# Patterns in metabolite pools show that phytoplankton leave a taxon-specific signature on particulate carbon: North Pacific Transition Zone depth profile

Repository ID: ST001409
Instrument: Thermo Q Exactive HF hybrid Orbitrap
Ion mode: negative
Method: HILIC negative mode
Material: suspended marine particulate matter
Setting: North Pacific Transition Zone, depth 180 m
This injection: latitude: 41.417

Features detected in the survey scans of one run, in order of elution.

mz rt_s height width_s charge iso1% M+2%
61.004 1244 2.3e5 40 - - -
113.035 1244 1.1e5 8 - - -
249.977 1246 1.7e5 9 - - -
235.905 1247 1.7e5 18 - - -
147.067 1247 1.4e5 8 - - -
61.003 1249 3.3e5 8 - - -
61.009 1249 2.0e5 24 - - -
90.009 1249 1.6e5 6 - - -
177.078 1249 1.6e5 6 - - -
160.051 1249 1.4e5 6 - - -
100.039 1249 1.1e5 6 - - -
122.967 1250 1.9e5 73 - - -
192.910 1250 1.3e5 7 - - -
149.046 1251 1.2e5 8 - - -
186.078 1251 1.1e5 6 - - -
166.062 1251 1.0e5 7 - - -
91.039 1252 8.3e4 7 - - -
171.139 1255 1.7e5 8 - - -
143.071 1255 1.1e5 15 - - -
80.011 1255 1.4e5 9 - - -
138.019 1255 1.2e5 6 - - -
60.978 1256 2.2e5 24 - - -
249.977 1256 1.4e5 39 - - -
184.938 1256 1.1e5 27 - - -
216.831 1257 1.2e5 8 - - -
107.024 1259 4.4e5 6 - - -
97.040 1259 3.9e5 9 - - -
124.051 1259 3.9e5 6 - - -
114.019 1259 2.0e5 45 - - -
139.050 1259 1.3e5 8 - - -
294.904 1263 1.5e5 30 - - -
226.054 1263 1.2e5 13 - - -
139.006 1265 1.2e5 21 - - -
60.974 1266 2.4e5 31 - - -
61.008 1266 1.9e5 25 - - -
65.997 1269 2.2e5 12 - - -
91.039 1269 8.8e4 9 - - -
114.019 1271 1.5e5 10 - - -
227.557 1271 2.4e5 80 - - -
189.078 1272 1.8e5 29 - - -
160.051 1272 1.6e5 10 - - -
146.072 1272 1.5e5 8 - - -
133.040 1272 1.3e5 7 - - -
288.887 1273 2.1e5 88 - - -
99.019 1273 1.3e5 14 - - -
88.003 1273 1.2e5 45 - - -
138.066 1274 1.6e5 15 - - -
61.002 1275 4.5e5 6 - - -
146.035 1275 1.4e5 7 - - -
173.046 1275 1.3e5 7 - - -
119.024 1275 1.0e5 7 - - -
135.056 1275 9.1e4 8 - - -
434.844 1276 8.1e4 8 - - -
61.027 1277 3.1e5 25 - - -
60.979 1278 1.4e5 11 - - -
123.019 1278 1.4e5 15 - - -
196.935 1279 1.7e5 74 - - -
118.903 1280 1.5e5 35 - - -
136.862 1280 1.2e5 33 - - -
213.073 1281 1.2e5 38 - - -
262.908 1282 3.2e5 53 - - -
244.906 1283 1.2e5 8 - - -
187.062 1286 1.7e5 6 - - -
184.938 1286 1.1e5 9 - - -
121.051 1287 3.6e5 9 - - -
147.067 1287 2.0e5 7 - - -
134.035 1287 4.5e5 8 - - -
130.040 1287 4.3e5 7 - - -
171.067 1287 3.8e5 10 - - -
118.040 1287 3.5e5 8 - - -
162.067 1287 3.2e5 8 - - -
328.880 1287 3.2e5 32 - - -
149.046 1287 3.2e5 5 - - -
157.051 1287 3.0e5 8 - - -
186.078 1287 2.8e5 7 - - -
138.066 1287 2.4e5 16 - - -
119.024 1287 2.1e5 6 - - -
140.046 1287 1.9e5 14 - - -
177.078 1287 1.8e5 19 - - -
99.019 1287 1.8e5 23 - - -
127.050 1287 1.7e5 8 - - -
198.078 1287 1.5e5 6 - - -
173.046 1287 1.4e5 7 - - -
190.073 1287 1.3e5 8 - - -
344.854 1287 1.1e5 16 - - -
88.003 1288 1.6e5 12 - - -
139.006 1289 1.1e5 16 - - -
61.004 1290 2.5e5 6 - - -
158.934 1290 9.0e4 9 - - -
111.055 1291 2.0e5 23 - - -
114.019 1291 1.8e5 18 - - -
116.906 1292 1.1e5 12 - - -
255.901 1293 1.4e5 23 - - -
434.844 1293 1.4e5 26 - - -
76.987 1293 1.3e5 8 - - -
113.035 1295 1.7e5 19 - - -
91.039 1295 1.1e5 6 - - -
235.905 1296 1.6e5 32 - - -
138.019 1296 1.2e5 9 - - -
213.074 1296 1.2e5 8 - - -
189.078 1297 2.0e5 26 - - -
146.035 1297 1.4e5 22 - - -
65.997 1298 2.8e5 23 - - -
66.009 1298 2.8e5 12 - - -
166.062 1298 1.7e5 17 - - -
72.992 1298 1.7e5 13 - - -
152.046 1298 1.6e5 8 - - -
110.043 1298 1.1e5 7 - - -
61.009 1299 1.8e5 20 - - -
394.852 1300 3.2e5 14 - - -
204.913 1300 1.4e5 18 - - -
410.826 1300 1.3e5 12 - - -
102.055 1300 1.1e5 8 - - -
341.869 1301 1.4e5 9 - - -
244.906 1302 2.3e5 22 - - -
138.030 1302 9.6e4 7 - - -
64.000 1303 1.4e5 6 - - -
344.854 1303 8.7e4 6 - - -
164.046 1305 1.8e5 8 - - -
90.009 1305 1.5e5 8 - - -
178.934 1306 1.2e5 13 - - -
226.054 1306 1.2e5 39 - - -
397.860 1307 1.9e5 14 - - -
133.040 1307 9.2e4 8 - - -
61.027 1308 3.6e5 19 - - -
405.847 1308 1.4e5 15 - - -
60.957 1309 2.6e5 11 - - -
372.861 1309 1.8e5 8 - - -
249.977 1309 1.7e5 20 - - -
272.922 1309 9.9e4 7 - - -
355.874 1310 2.3e5 11 - - -
61.010 1310 2.1e5 9 - - -
364.874 1311 2.1e5 13 - - -
117.018 1311 1.1e5 4 - - -
116.906 1312 1.5e5 12 - - -
352.864 1312 1.2e5 7 - - -
291.896 1313 2.9e5 16 - - -
375.870 1313 1.5e5 8 - - -
484.851 1313 1.3e5 7 - - -
91.039 1313 9.6e4 6 - - -
171.139 1314 1.5e5 52 - - -
102.055 1314 9.2e4 4 - - -
546.826 1316 1.1e5 7 - - -
